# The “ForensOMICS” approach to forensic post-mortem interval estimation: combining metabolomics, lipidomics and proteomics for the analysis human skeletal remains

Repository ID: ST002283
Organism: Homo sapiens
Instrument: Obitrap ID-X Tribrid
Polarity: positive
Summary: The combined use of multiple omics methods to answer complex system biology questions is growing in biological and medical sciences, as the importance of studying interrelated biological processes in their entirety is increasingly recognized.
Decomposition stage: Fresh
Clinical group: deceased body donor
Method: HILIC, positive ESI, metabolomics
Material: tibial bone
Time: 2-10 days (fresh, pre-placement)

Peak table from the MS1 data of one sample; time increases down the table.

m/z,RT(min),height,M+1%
717.5206,7.10,9.4e4,-
570.4549,7.10,9.4e4,-
568.7331,7.10,9.3e4,-
583.3213,7.10,9.3e4,-
585.3586,7.10,8.3e4,-
481.2601,7.10,8.3e4,-
607.4554,7.10,7.6e4,-
451.7886,7.10,7.4e4,-
864.5368,7.10,7.3e4,-
651.4815,7.10,7.3e4,-
539.2808,7.10,7.2e4,-
268.1755,7.10,6.8e4,-
866.0953,7.10,6.8e4,-
336.1903,7.10,6.6e4,-
509.2701,7.10,6.3e4,-
636.4429,7.10,6.1e4,-
924.6397,7.10,6.0e4,-
690.9942,7.10,6.0e4,-
600.3811,7.10,5.9e4,-
713.0073,7.10,5.7e4,-
226.1540,7.11,9.5e4,-
173.4616,7.11,9.4e4,-
329.2282,7.11,8.0e4,-
138.0543,7.12,1.0e5,-
127.0860,7.13,1.6e5,-
217.1537,7.13,7.9e4,-
492.8148,7.16,3.0e5,19
156.1124,7.16,1.5e5,-
383.1917,7.16,1.2e5,-
287.1338,7.16,8.0e4,-
496.8138,7.16,7.8e4,-
428.7971,7.16,7.6e4,-
413.2134,7.16,7.3e4,-
134.1169,7.16,7.3e4,-
147.1121,7.16,6.5e4,-
924.1363,7.16,5.9e4,-
553.2965,7.16,5.8e4,-
470.8101,7.17,2.5e5,-
118.0857,7.17,2.3e5,-
239.1479,7.17,2.3e5,-
372.2586,7.17,2.1e5,-
283.1739,7.17,1.8e5,-
652.4093,7.17,1.7e5,54
328.2316,7.17,1.5e5,-
857.5957,7.17,1.5e5,-
369.1761,7.17,1.4e5,-
460.3106,7.17,1.3e5,-
567.0251,7.17,1.3e5,-
416.2843,7.17,1.3e5,-
577.7418,7.17,1.1e5,-
800.0562,7.17,1.1e5,-
659.3126,7.17,1.1e5,44
879.6087,7.17,1.0e5,-
621.7680,7.17,1.0e5,-
836.5858,7.17,9.6e4,-
284.2055,7.17,9.5e4,-
784.4874,7.17,9.5e4,-
626.0610,7.17,9.2e4,-
821.5674,7.17,9.1e4,-
548.3622,7.17,8.8e4,-
412.7821,7.17,8.7e4,-
721.5045,7.17,8.5e4,53
666.4194,7.17,8.5e4,-
697.4377,7.17,8.4e4,-
609.3850,7.17,8.3e4,-
393.2089,7.17,8.2e4,-
240.1794,7.17,8.1e4,-
902.1240,7.17,7.9e4,-
964.7101,7.17,7.9e4,49
708.5090,7.17,7.4e4,-
593.0866,7.17,7.4e4,-
504.3360,7.17,6.7e4,-
622.3929,7.17,6.6e4,-
506.3910,7.17,6.4e4,-
422.3831,7.17,6.3e4,-
160.1074,7.17,6.3e4,-
139.1223,7.17,6.2e4,-
302.2061,7.17,6.1e4,-
820.5089,7.17,5.8e4,-
452.3933,7.17,5.7e4,-
124.0864,7.17,5.7e4,-
793.0609,7.17,5.7e4,-
570.7105,7.18,2.7e5,16
184.9848,7.18,2.6e5,-
512.8203,7.18,2.0e5,20
427.8131,7.18,1.9e5,-
521.7708,7.18,1.9e5,-
410.7869,7.18,1.8e5,-
143.9583,7.18,1.1e5,-
140.9950,7.18,1.1e5,-
638.9705,7.18,9.1e4,-
636.7771,7.18,8.1e4,-
573.2971,7.18,8.1e4,-
145.9537,7.18,6.9e4,-
536.4016,7.18,6.8e4,-
429.8086,7.18,6.4e4,-
468.8143,7.18,6.2e4,-
141.9827,7.18,6.1e4,-
533.8402,7.18,6.1e4,-
583.4081,7.18,6.1e4,-
470.2345,7.18,5.9e4,-
426.2815,7.18,5.8e4,-
327.1651,7.22,8.3e4,-
183.1121,7.22,7.8e4,-
425.2134,7.23,2.3e5,22
283.1389,7.23,1.3e5,-
666.4196,7.23,9.6e4,-
358.1710,7.23,5.8e4,-
713.3115,7.27,1.4e5,47
253.1080,7.27,1.3e5,-
346.1824,7.27,1.1e5,-
254.1065,7.27,9.2e4,-
181.0250,7.27,8.3e4,-
270.1074,7.28,1.6e5,-
137.0453,7.28,9.3e4,-
309.1158,7.31,8.1e4,-
287.1339,7.31,7.9e4,-
173.4607,7.32,1.2e5,-
496.2501,7.32,7.9e4,-
330.1648,7.32,6.4e4,-
173.4606,7.36,1.9e5,-
199.1433,7.36,1.2e5,-
285.1546,7.36,9.4e4,-
555.2867,7.36,9.2e4,-
424.2181,7.36,7.8e4,-
441.2082,7.37,1.5e5,19
313.1495,7.37,1.2e5,-
173.1026,7.37,9.7e4,-
443.2238,7.37,9.1e4,-
258.1437,7.37,7.3e4,-
353.1810,7.37,6.5e4,-
115.0860,7.39,3.3e5,-
366.2017,7.39,6.1e4,-
295.1753,7.39,7.0e4,-
476.2126,7.41,1.1e5,-
453.2150,7.41,6.3e4,-
154.0968,7.42,1.7e5,-
570.2861,7.42,5.6e4,-
229.1650,7.44,8.2e4,-
385.2440,7.45,9.3e4,-
384.1871,7.45,5.9e4,-
483.2547,7.46,1.2e5,-
387.2596,7.46,1.1e5,-
173.4605,7.46,8.6e4,-
304.1315,7.46,6.7e4,-
582.2895,7.48,6.9e4,30
270.1914,7.49,1.3e5,-
143.1173,7.49,1.1e5,-
496.2501,7.49,7.2e4,-
141.0653,7.50,8.1e4,-
103.0861,7.50,6.1e4,-
626.3234,7.50,6.0e4,-
155.0922,7.50,5.8e4,-
398.2024,7.50,5.8e4,-
308.8864,7.50,5.8e4,-
200.1386,7.51,2.0e5,10
371.2031,7.51,7.5e4,-
202.1290,7.51,6.6e4,-
491.2230,7.53,5.8e4,-
274.1499,7.54,2.0e5,13
469.2392,7.54,6.2e4,-
713.3117,7.57,3.0e5,38
159.1122,7.58,1.1e5,-
285.1911,7.59,1.3e5,-
244.1759,7.59,7.3e4,-
587.7371,7.60,1.0e5,-
687.6379,7.60,6.9e4,-
638.6978,7.60,6.8e4,-
157.1078,7.61,2.2e5,-
173.4594,7.61,2.2e5,-
363.2131,7.61,1.9e5,29
509.3332,7.61,1.7e5,23
140.0813,7.61,1.4e5,-
196.1186,7.61,1.3e5,-
372.2586,7.61,9.6e4,-
534.0506,7.61,8.5e4,-
198.1230,7.61,8.1e4,-
274.1389,7.61,8.0e4,-
112.0864,7.61,7.5e4,-
660.9836,7.61,7.5e4,-
467.2994,7.61,7.3e4,41
688.4319,7.61,7.0e4,-
495.2550,7.61,7.0e4,-
638.9698,7.61,6.8e4,-
489.3130,7.61,6.1e4,-
488.8209,7.61,6.0e4,-
145.1330,7.64,9.9e4,-
125.9857,7.64,6.8e4,-
703.3385,7.65,6.1e4,-
155.0922,7.67,2.1e5,-
284.1706,7.67,1.3e5,-
336.1906,7.67,6.6e4,-
498.2181,7.68,6.8e4,-
270.1914,7.68,6.5e4,-
242.1603,7.68,5.8e4,-
295.1390,7.69,7.9e4,-
541.2717,7.69,6.4e4,-
429.2445,7.70,3.1e5,19
256.1758,7.70,3.0e5,12
367.1607,7.70,2.0e5,17
129.1017,7.70,1.2e5,-
296.1230,7.70,1.2e5,-
442.2399,7.70,1.2e5,28
329.2285,7.70,6.7e4,-
315.2128,7.72,7.3e4,-
244.1758,7.72,6.1e4,-
572.2309,7.73,6.1e4,55
173.4622,7.75,1.3e5,-
306.8910,7.75,1.3e5,-
186.9803,7.75,8.5e4,-
141.9580,7.75,7.8e4,-
235.1180,7.75,6.3e4,-
297.1910,7.76,2.4e5,15
382.2444,7.76,6.0e4,-
444.2804,7.76,5.6e4,-
173.4599,7.77,1.2e5,-
328.1604,7.77,1.1e5,-
540.2759,7.77,6.1e4,-
131.1173,7.80,1.3e5,-
199.1546,7.80,1.1e5,-
285.1911,7.81,6.1e4,-
141.9580,7.82,1.2e5,-
430.2646,7.82,6.9e4,-
301.8873,7.82,6.6e4,-
288.1908,7.83,9.8e4,-
139.9873,7.84,1.5e5,-
611.3126,7.84,8.8e4,33
383.1921,7.86,9.7e4,-
143.1173,7.86,6.2e4,-
118.0857,7.87,3.1e5,-
240.1334,7.87,1.6e5,-
173.4612,7.87,1.6e5,-
230.1603,7.87,1.4e5,-
258.1803,7.87,1.1e5,-
345.1873,7.87,7.4e4,-
527.3167,7.87,6.0e4,-
246.1439,7.87,5.9e4,-
296.1230,7.88,6.0e4,-
313.1495,7.89,2.5e5,14
230.1855,7.89,7.3e4,-
300.1543,7.90,8.4e4,-
200.1386,7.90,7.4e4,-
484.2387,7.90,6.3e4,-
147.0758,7.91,6.7e4,-
283.0489,7.93,2.3e5,-
336.0520,7.94,2.3e5,-
287.0429,7.94,2.2e5,-
709.0702,7.94,1.9e5,16
446.0526,7.94,1.9e5,13
342.0434,7.94,1.8e5,-
444.0555,7.94,1.5e5,-
391.0529,7.94,1.5e5,-
393.0499,7.94,1.5e5,-
553.0566,7.94,1.4e5,-
177.0428,7.94,1.2e5,-
179.0399,7.94,1.2e5,-
554.0554,7.94,1.1e5,-
499.0555,7.94,1.0e5,-
719.0552,7.94,9.4e4,-
501.0525,7.94,9.1e4,-
551.0596,7.94,8.8e4,-
395.0466,7.94,7.9e4,-
289.0400,7.94,7.7e4,-
872.0720,7.94,7.6e4,82
605.0611,7.94,6.0e4,38
389.0557,7.94,5.8e4,-
340.0464,7.95,3.6e5,-
717.0584,7.95,2.1e5,-
552.0582,7.95,1.4e5,-
550.0612,7.95,6.1e4,-
442.0583,7.96,6.0e4,-
497.0584,7.97,9.2e4,-
142.0969,7.97,7.0e4,-
555.0534,7.97,7.0e4,-
875.0682,7.97,5.9e4,81
157.1078,7.99,3.1e5,6
594.4434,8.00,7.0e4,-
522.9994,8.00,6.8e4,-
123.0547,8.02,1.8e5,15
159.1122,8.03,2.9e5,-
608.3833,8.03,9.5e4,-
660.4824,8.03,8.5e4,-
505.8899,8.03,8.1e4,-
748.5343,8.03,7.8e4,-
535.9001,8.03,6.2e4,-
731.4563,8.03,6.1e4,75
229.1538,8.03,5.7e4,-
123.0548,8.04,3.6e5,7
129.1017,8.04,1.1e5,-
682.4954,8.04,1.0e5,-
777.5418,8.04,6.5e4,76
797.4948,8.04,6.1e4,42
772.6117,8.04,6.0e4,32
552.6847,8.04,5.8e4,-
328.2319,8.04,5.8e4,-
709.9450,8.04,5.6e4,-
173.4603,8.05,8.9e4,-
196.1186,8.06,9.6e4,-
141.9581,8.06,7.2e4,-
570.2864,8.06,5.7e4,-
297.1313,8.07,1.4e5,-
696.3653,8.07,6.8e4,-
112.8952,8.08,1.3e5,-
264.8436,8.08,7.5e4,-
309.1312,8.09,1.2e5,-
271.1755,8.09,8.4e4,-
226.0232,8.09,7.9e4,-
331.1155,8.09,7.8e4,-
625.9176,8.09,6.6e4,-
448.1582,8.10,1.5e5,-
394.1843,8.10,1.4e5,-
410.2025,8.10,1.1e5,-
355.1369,8.10,1.1e5,-
812.4852,8.10,9.8e4,-
330.2124,8.10,9.1e4,-
655.9285,8.10,8.7e4,-
243.0005,8.10,8.3e4,-
669.9438,8.10,8.2e4,-
603.9049,8.10,8.2e4,-
532.7008,8.10,8.0e4,-
692.4581,8.10,7.0e4,-
308.0995,8.10,6.9e4,-
534.6984,8.10,6.7e4,-
648.9333,8.10,6.5e4,-
614.8705,8.10,6.5e4,-
925.6180,8.10,6.0e4,-
578.3399,8.10,5.9e4,-
780.5107,8.10,5.8e4,-
708.3605,8.10,5.6e4,-
694.6775,8.11,8.3e4,-
778.6389,8.11,6.2e4,-
458.7689,8.12,3.0e5,-
710.6514,8.12,1.4e5,-
460.7671,8.12,1.4e5,-
313.8513,8.12,1.3e5,-
626.6904,8.12,1.2e5,-
384.1872,8.12,1.1e5,-
794.6123,8.12,1.0e5,-
628.6890,8.12,9.3e4,-
528.7540,8.12,8.6e4,-
878.5731,8.12,8.2e4,-
712.6495,8.12,7.8e4,-
880.5704,8.12,7.7e4,-
126.0657,8.12,7.0e4,-
374.8079,8.12,6.0e4,-
796.6108,8.12,6.0e4,-
132.1043,8.12,5.7e4,-
780.6367,8.12,5.6e4,-
497.2345,8.13,2.5e5,19
409.1827,8.13,2.4e5,17
453.2086,8.13,2.3e5,-
167.0890,8.13,2.0e5,-
541.2602,8.13,1.8e5,21
208.8832,8.13,1.7e5,-
409.9198,8.13,1.7e5,-
365.1567,8.13,1.6e5,19
208.0129,8.13,1.6e5,-
585.2866,8.13,1.5e5,-
647.9305,8.13,1.4e5,-
422.1427,8.13,1.3e5,-
321.1300,8.13,1.3e5,-
768.4600,8.13,1.2e5,66
243.9952,8.13,1.1e5,-
724.4343,8.13,1.1e5,53
233.0777,8.13,1.1e5,-
658.3957,8.13,1.0e5,43
713.9698,8.13,1.0e5,51
146.1048,8.13,1.0e5,-
691.9569,8.13,9.9e4,29
629.3122,8.13,9.9e4,21
280.8174,8.13,9.7e4,-
680.4078,8.13,9.7e4,56
636.3821,8.13,9.5e4,61
746.4472,8.13,9.3e4,63
277.1037,8.13,8.9e4,-
673.3376,8.13,8.8e4,-
124.9221,8.13,8.6e4,-
702.4209,8.13,8.6e4,88
757.9953,8.13,8.5e4,93
614.3694,8.13,8.1e4,-
212.0788,8.13,8.0e4,-
735.9827,8.13,7.5e4,99
592.3563,8.13,7.3e4,48
798.4698,8.13,6.7e4,-
262.1863,8.13,6.6e4,-
688.9074,8.13,6.5e4,-
537.8656,8.13,6.5e4,-
581.8916,8.13,6.4e4,62
790.4731,8.13,6.4e4,101
710.4184,8.13,5.9e4,-
371.2279,8.13,5.8e4,-
570.3431,8.13,5.7e4,75
493.8808,8.13,5.7e4,-
577.8409,8.13,5.6e4,53
526.7556,8.15,1.6e5,-
268.1048,8.15,1.0e5,-
358.8337,8.15,8.1e4,-
274.8723,8.16,2.6e5,-
442.7949,8.16,1.1e5,-
610.7164,8.16,9.0e4,-
